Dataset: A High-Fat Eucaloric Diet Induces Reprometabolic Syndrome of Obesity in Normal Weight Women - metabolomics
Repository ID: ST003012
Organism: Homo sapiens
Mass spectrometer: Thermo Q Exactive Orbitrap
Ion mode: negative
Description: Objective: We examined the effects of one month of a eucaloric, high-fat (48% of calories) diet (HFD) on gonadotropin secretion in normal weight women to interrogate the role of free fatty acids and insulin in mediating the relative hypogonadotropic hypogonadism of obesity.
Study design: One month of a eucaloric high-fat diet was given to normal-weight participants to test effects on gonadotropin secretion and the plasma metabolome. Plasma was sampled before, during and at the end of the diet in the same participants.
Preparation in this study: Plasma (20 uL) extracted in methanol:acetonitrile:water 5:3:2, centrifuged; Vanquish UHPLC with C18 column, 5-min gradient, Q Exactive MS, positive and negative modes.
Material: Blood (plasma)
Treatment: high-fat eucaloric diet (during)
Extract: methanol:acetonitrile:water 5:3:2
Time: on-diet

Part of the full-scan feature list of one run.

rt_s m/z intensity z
109 447.135 1.9e5 -
109 221.085 1.9e5 -
109 680.343 1.8e5 1
109 93.000 1.8e5 -
109 229.181 1.3e5 -
109 177.095 1.2e5 -
109 241.057 1.2e5 -
109 161.063 1.1e5 -
109 287.064 1.1e5 -
109 678.327 1.0e5 -
109 141.091 9.8e4 -
109 165.091 9.7e4 -
109 412.967 8.0e4 -
109 256.847 8.0e4 -
109 339.668 7.6e4 -
109 325.652 6.4e4 -
109 197.190 6.4e4 -
109 237.117 6.3e4 -
109 217.854 6.1e4 -
109 303.200 5.6e4 -
109 529.206 5.0e4 -
109 431.229 4.6e4 -
109 509.251 4.4e4 -
109 145.032 3.9e4 -
109 241.996 3.9e4 -
109 261.646 3.8e4 -
109 92.973 3.8e4 -
109 734.353 3.8e4 -
109 211.097 3.6e4 -
109 225.186 3.3e4 -
109 295.120 3.3e4 -
109 187.097 3.0e4 -
110 135.970 2.9e5 -
110 171.138 1.5e5 -
110 241.181 1.0e5 -
110 311.654 7.4e4 -
110 235.101 6.2e4 -
110 720.374 6.0e4 -
110 347.004 5.4e4 -
110 650.332 5.4e4 -
110 117.018 5.3e4 -
110 159.047 4.8e4 -
110 193.090 4.4e4 -
110 537.284 4.4e4 -
110 115.006 3.2e4 -
110 117.931 3.1e4 -
110 163.039 2.4e4 -
110 576.295 1.1e5 -
110 194.103 8.0e4 -
110 313.239 4.8e4 -
110 183.066 3.6e4 -
110 243.197 9.9e4 -
110 99.007 5.7e4 -
111 223.101 1.8e5 -
111 201.149 1.6e5 -
111 74.989 5.6e4 -
111 378.996 5.6e4 -
111 257.212 4.1e4 -
111 389.237 3.8e4 -
111 377.077 2.4e5 -
111 118.931 2.3e5 -
111 209.085 2.3e5 -
111 434.991 2.1e5 1
111 343.995 1.4e5 -
111 355.029 1.4e5 -
111 451.248 1.0e5 -
111 167.071 1.0e5 -
111 163.079 9.5e4 -
111 101.059 9.4e4 -
111 329.109 8.4e4 -
111 127.039 8.4e4 -
111 309.062 8.3e4 -
111 162.019 8.3e4 -
111 141.055 5.1e4 -
111 142.050 4.8e4 -
111 314.104 4.8e4 -
111 445.010 4.8e4 -
111 281.034 4.2e4 -
111 151.075 3.3e4 -
111 519.224 2.6e5 1
111 184.915 1.9e5 -
111 380.051 1.1e5 -
111 416.981 9.4e4 -
111 85.028 8.4e4 -
111 431.048 8.4e4 -
111 87.044 6.7e4 -
111 387.287 6.7e4 -
111 185.154 6.0e4 -
111 297.037 5.4e4 -
112 115.075 1.7e5 -
112 323.039 1.0e5 -
112 287.113 7.4e4 -
112 329.047 7.0e4 -
112 160.935 6.4e4 -
112 155.070 5.8e4 -
112 92.006 5.2e4 -
112 111.007 4.2e4 -
112 146.024 3.5e5 1
112 297.135 3.1e5 -
112 359.011 2.8e5 1
